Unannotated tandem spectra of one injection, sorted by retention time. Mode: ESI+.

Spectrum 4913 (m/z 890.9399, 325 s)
strong (>30%): 562.934 644.917 726.952 808.940
medium (5-30%): 128.958 186.997 268.991 316.907 398.916 398.938 432.997 456.957 480.938 514.981 538.953 538.996 562.884 620.924 620.956 620.994 621.019 685.920 702.954 767.889 767.948 767.971 784.945 784.980 785.012 808.905 808.980 830.930 890.929

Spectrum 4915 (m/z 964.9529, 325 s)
strong (>30%): 620.963 702.932 702.962 703.014 718.934 784.961 800.935 882.940
medium (5-30%): 202.980 268.996 390.977 432.970 432.991 456.972 472.934 514.993 515.022 538.937 538.956 538.969 538.999 554.921 554.967 612.987 620.994 636.898 636.927 636.994 719.002 784.980 785.028 801.018 866.933 866.958 867.008 883.007

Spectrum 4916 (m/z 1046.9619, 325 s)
strong (>30%): 800.947 800.971 882.928 882.965 964.947 964.978
medium (5-30%): 186.985 268.984 432.991 514.987 554.941 620.956 636.934 636.959 702.965 718.866 718.915 718.953 718.987 719.036 740.024 784.949 784.984 785.032 823.034 824.926 866.971 867.000 867.033 883.015 948.964 948.994 965.022 965.061 986.950 1046.951

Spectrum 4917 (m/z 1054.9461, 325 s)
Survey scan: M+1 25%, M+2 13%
strong (>30%): 808.917 890.925 972.957 1054.946
medium (5-30%): 269.000 644.913 644.942 644.967 726.948 849.946 849.975 931.938 931.963 931.998 1013.919 1013.986
weak (<5%): 187.006 515.003 562.901 702.984 800.963 830.983 850.462 890.845 969.899 973.066 1010.758

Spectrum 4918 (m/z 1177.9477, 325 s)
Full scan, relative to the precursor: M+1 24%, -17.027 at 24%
strong (>30%): 1013.924 1054.882 1054.905 1054.964 1095.953 1096.023 1136.965 1177.934
medium (5-30%): 268.986 843.004 931.925 931.959 972.904 972.930 1014.035 1054.982 1095.874 1095.897 1136.889

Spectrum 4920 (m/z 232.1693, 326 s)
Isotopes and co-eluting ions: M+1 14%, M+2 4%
strong (>30%): 160.084 161.092
medium (5-30%): 105.054 119.043 132.087 133.095

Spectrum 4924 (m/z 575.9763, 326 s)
strong (>30%): 104.989 120.961 186.991 187.004 202.968 248.031 268.998 292.950 308.933 374.967 412.025 412.042 456.951 456.987 538.953 538.966
medium (5-30%): 128.957 202.984 284.955 284.991 292.984 472.934 472.962 554.928

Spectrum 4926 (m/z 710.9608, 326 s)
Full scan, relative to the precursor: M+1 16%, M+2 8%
strong (>30%): 104.989 120.970 187.004 202.966 218.939 268.996 284.972 292.967 300.938 300.958 382.944 448.972 464.928 487.108 644.931
medium (5-30%): 104.983 120.956 128.958 144.922 186.977 269.019 308.930 383.090 448.993 464.949 464.967 465.107 486.975 530.971 538.960 546.956 569.015 578.896 644.949 660.917 660.942

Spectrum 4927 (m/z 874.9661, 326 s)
strong (>30%): 186.993 268.993 269.007 284.979 300.938 448.975 530.980 546.929
medium (5-30%): 104.982 202.974 284.991 382.930 432.997 464.946 515.032 531.016 546.962 547.031 547.071 628.948 808.992

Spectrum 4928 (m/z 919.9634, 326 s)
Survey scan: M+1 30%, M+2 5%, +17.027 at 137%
strong (>30%): 268.998 755.931 755.962
medium (5-30%): 104.988 128.952 186.999 292.943 292.957 432.988 433.011 509.992 532.001 538.979 632.961 668.060 673.928 714.919 714.942 714.983 715.021 715.468 756.499 796.959 797.019 799.921 837.948 837.969 838.009 838.416 838.490 878.911 878.953

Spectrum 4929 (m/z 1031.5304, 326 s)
strong (>30%): 268.998 538.989 620.970 702.980 703.968 784.945 785.993 866.971 867.020 867.976 868.005 948.977 949.964
medium (5-30%): 186.993 269.997 292.945 292.960 350.977 350.996 374.964 432.982 433.014 433.997 434.012 434.029 456.957 456.981 514.987 515.019 516.027 538.950 539.975 621.975 622.000 703.040 703.998

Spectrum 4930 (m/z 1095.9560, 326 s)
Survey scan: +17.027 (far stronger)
strong (>30%): 890.921 931.993 972.948 973.014 1013.919 1013.968 1014.013 1054.905 1054.969
medium (5-30%): 269.019 433.017 702.995 868.010 931.916 932.066 972.900 975.812 983.897 983.998 1014.411 1014.465 1095.953

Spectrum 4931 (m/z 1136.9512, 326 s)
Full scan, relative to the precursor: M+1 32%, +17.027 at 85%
strong (>30%): 890.938 972.926 1013.933 1054.927 1136.956
medium (5-30%): 562.931 726.933 726.982 808.924 808.964 1013.897 1013.964 1095.911 1095.972 1096.009
weak (<5%): 269.000 432.979 515.009 644.921 809.008 890.854 969.899 973.057 973.509 1014.407 1014.470 1096.474 1096.511

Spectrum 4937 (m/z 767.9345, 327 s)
strong (>30%): 104.995 186.997 269.003 269.014 292.952
medium (5-30%): 128.942 128.957 186.983 292.936 433.020 520.935 522.052 544.038 562.924 602.922 644.946

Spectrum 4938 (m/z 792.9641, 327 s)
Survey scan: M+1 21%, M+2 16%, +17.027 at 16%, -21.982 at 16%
strong (>30%): 268.996 284.958 284.972 448.990 546.979
medium (5-30%): 128.952 186.983 292.950 300.934 366.967 383.076 412.037 432.991 448.960 456.963 464.943 515.006 530.951 538.969 568.998 569.059 620.977

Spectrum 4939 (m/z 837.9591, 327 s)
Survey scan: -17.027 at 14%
strong (>30%): 186.993 268.993 292.957
medium (5-30%): 104.986 128.950 268.160 292.967 293.961 350.996 374.940 374.975 432.991 433.020 433.046 456.942 509.970 509.993 531.969 591.976 592.171 632.943 673.924 673.979 714.916 714.961 726.895 750.878 808.937 832.867 832.892

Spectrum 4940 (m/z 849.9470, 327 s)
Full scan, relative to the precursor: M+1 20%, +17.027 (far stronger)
strong (>30%): 104.991 268.975 268.989 292.952 358.034 602.898 603.920 603.996 604.037 644.899 644.949 684.923 685.895 685.983 708.015 726.891 726.933 726.948 726.982 767.948 767.983

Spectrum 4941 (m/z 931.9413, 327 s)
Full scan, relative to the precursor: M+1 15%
strong (>30%): 104.995 186.995 269.000 292.948 292.957 292.972 350.983 374.978 433.008 604.013 604.089 679.055 685.924 726.929 726.959 766.916 767.889 767.916 767.951 808.925 808.957 808.997 849.909 849.934 849.963 872.034 890.950

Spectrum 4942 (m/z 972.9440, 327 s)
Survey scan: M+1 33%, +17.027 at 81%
strong (>30%): 644.924 726.921 808.953 890.954
medium (5-30%): 268.989 268.998 480.910 562.904 562.941 767.928 849.893 849.926 849.971 931.916 931.981 972.930
weak (<5%): 104.993 186.979 186.991 398.936 433.002 480.938 514.977 538.966 648.351 685.957 724.680 767.901 768.442 809.452 850.462 890.862 891.030

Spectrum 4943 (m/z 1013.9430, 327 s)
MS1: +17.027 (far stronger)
strong (>30%): 268.982 268.991 808.889 808.917 808.961 849.918 849.950 849.958 890.900 890.950 890.996 931.886 931.955 931.989 932.380 932.440 972.917 972.992 1013.928
medium (5-30%): 186.989 284.967 324.051 432.997 449.991 514.984 596.998 604.051 767.909 767.932 768.026 808.997 849.848 849.885 850.434 891.449 891.500

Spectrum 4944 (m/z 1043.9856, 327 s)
strong (>30%): 104.992 186.991 268.993 270.001 350.996 797.971 838.449 838.937 878.924 879.432 879.457 879.499 879.932 879.970 879.999 902.037 920.442 920.920 920.958 920.988 921.014 923.873 923.971 931.903 961.929 961.973 962.012 972.878 972.965 984.351 1002.964 1043.984

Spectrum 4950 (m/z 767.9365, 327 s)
strong (>30%): 128.952 186.995 268.996 292.955 522.039
medium (5-30%): 104.988 187.002 438.923 439.954 515.000 603.878 603.916 603.954 644.963

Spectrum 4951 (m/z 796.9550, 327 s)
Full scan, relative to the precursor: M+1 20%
strong (>30%): 186.989 268.996
medium (5-30%): 104.983 128.950 270.004 292.940 292.969 432.982 456.981 490.927 572.951 572.967 750.921

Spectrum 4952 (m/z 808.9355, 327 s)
strong (>30%): 480.922 562.911 644.931 726.925 726.948
medium (5-30%): 104.993 187.001 269.000 292.943 316.925 398.924 480.888 685.902 726.883 726.982 727.008
weak (<5%): 128.944 292.972 316.907 561.202 562.997 642.934 644.999 685.917 685.990 808.933

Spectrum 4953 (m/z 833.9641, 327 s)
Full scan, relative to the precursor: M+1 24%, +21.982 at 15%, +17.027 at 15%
strong (>30%): 104.988 120.965 187.002 202.970 268.989 284.962 284.986 292.977 432.991 433.008 480.910 504.893 506.034 562.964 588.078 668.859 668.888 669.899 669.921 750.905 808.949

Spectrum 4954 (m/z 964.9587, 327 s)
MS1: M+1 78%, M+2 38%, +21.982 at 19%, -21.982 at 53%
strong (>30%): 620.987 636.969 702.969 702.995 718.938 784.996 800.963 882.944
medium (5-30%): 186.985 218.944 268.984 269.005 382.919 433.005 456.951 472.904 514.984 515.041 538.940 538.963 554.921 554.971 620.949 636.888 636.909 636.934 637.033 703.021 719.017 719.043 740.934 784.910 784.937 785.020 801.046 866.971

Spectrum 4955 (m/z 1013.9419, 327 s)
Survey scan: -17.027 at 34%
strong (>30%): 268.998 808.925 849.930 890.925 890.988 931.938 931.972
medium (5-30%): 104.992 269.016 432.982 604.023 686.057 767.889 767.932 767.994 808.881 808.953 808.993 849.979 850.413 850.454 891.416 891.437 931.903 932.019 932.431 932.474 953.996 954.326 972.904 972.944 972.992 973.452

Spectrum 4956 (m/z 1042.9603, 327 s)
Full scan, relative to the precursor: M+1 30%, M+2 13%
strong (>30%): 268.993 878.928 878.974 879.003 919.982 920.007 960.949
medium (5-30%): 186.989 186.999 351.001 432.970 433.002 514.977 515.006 597.005 796.923 796.955 818.951 837.953 838.001 838.026 840.961 879.424 879.486 879.507 900.872 919.888 920.412 920.476 922.942 922.993 923.032 930.900 961.019 961.040 1001.963

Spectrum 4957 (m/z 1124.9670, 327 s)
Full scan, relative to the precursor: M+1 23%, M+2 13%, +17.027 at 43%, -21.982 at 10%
strong (>30%): 268.993 878.957 919.995 922.985 960.905 960.936 960.966 1001.896 1001.954 1004.905 1004.972 1042.904 1042.940 1042.967 1043.022 1043.462 1083.961
medium (5-30%): 351.020 433.002 796.951 901.049 919.901 919.961 922.917 961.023 961.467 1002.421 1002.466 1005.021 1053.919 1064.818 1064.983 1084.035 1124.971

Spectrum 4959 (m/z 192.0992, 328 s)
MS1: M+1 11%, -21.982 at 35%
strong (>30%): 84.082

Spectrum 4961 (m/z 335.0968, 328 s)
strong (>30%): 104.991 171.014 335.092

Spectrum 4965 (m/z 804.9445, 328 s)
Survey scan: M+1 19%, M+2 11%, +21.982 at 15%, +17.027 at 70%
strong (>30%): 120.959 144.924 186.989 269.000 284.962 308.920 308.953 663.097 723.058

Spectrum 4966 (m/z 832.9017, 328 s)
strong (>30%): 586.896 668.895 750.890
medium (5-30%): 269.000 292.962 340.075 504.877 504.902 586.868 627.866 669.197 709.912 709.950 750.843 750.913 750.970 791.893 832.896

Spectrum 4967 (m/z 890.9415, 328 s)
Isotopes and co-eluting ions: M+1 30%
strong (>30%): 562.934 644.942 726.951 808.932 808.964
medium (5-30%): 128.946 187.001 268.991 269.016 398.944 480.897 480.928 642.916 685.920 767.912 767.943 767.982 809.000 890.933
weak (<5%): 292.945 316.910 515.009 561.152 562.974 563.004 642.892 685.979 724.661 727.478 767.877 768.423 768.469 849.897 849.942

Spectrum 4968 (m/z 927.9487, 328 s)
strong (>30%): 202.968 268.996 269.012 284.977 516.014 517.017 600.013 679.015 682.028 763.977 764.058 804.913 804.945 845.952
medium (5-30%): 282.987 308.923 433.002 434.012 435.028 436.022 514.987 515.028 517.989 518.018 599.951 599.986 600.044 621.954 678.989 681.041 681.948 703.912 726.932 763.926 764.074 796.951

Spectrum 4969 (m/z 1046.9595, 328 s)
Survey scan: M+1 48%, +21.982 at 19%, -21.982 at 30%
strong (>30%): 718.945 718.975 800.967 882.932 882.982 964.947 965.008
medium (5-30%): 186.981 268.984 268.991 432.996 620.998 636.920 636.962 702.965 702.999 718.919 718.968 784.921 784.957 784.976 785.012 800.899 866.925 866.975 866.991 867.028 883.011 883.028 924.450 948.976 949.002 957.363 964.886 965.065 1046.946

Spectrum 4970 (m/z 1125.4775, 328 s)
strong (>30%): 268.998 269.012 433.008 796.971 878.940 920.429 920.463 922.959 960.962 961.476 961.502 961.977 1001.940 1001.998 1002.430 1002.470 1002.488 1002.545 1004.927 1042.940 1043.425 1043.457 1043.498 1084.432 1095.399 1095.441

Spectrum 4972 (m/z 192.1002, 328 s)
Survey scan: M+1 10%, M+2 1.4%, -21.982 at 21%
strong (>30%): 84.082 144.888 144.998 145.154 146.964 147.012

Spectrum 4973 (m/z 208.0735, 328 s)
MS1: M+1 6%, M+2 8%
strong (>30%): 208.072

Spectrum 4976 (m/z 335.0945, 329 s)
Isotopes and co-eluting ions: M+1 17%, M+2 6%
strong (>30%): 203.048 335.092
medium (5-30%): 205.976

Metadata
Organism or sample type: Homo sapiens
Mass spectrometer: ABI Sciex 6600 TripleTOF
Strain: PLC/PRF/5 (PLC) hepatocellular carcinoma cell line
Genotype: wild type
Material: Cultured cells
Sample: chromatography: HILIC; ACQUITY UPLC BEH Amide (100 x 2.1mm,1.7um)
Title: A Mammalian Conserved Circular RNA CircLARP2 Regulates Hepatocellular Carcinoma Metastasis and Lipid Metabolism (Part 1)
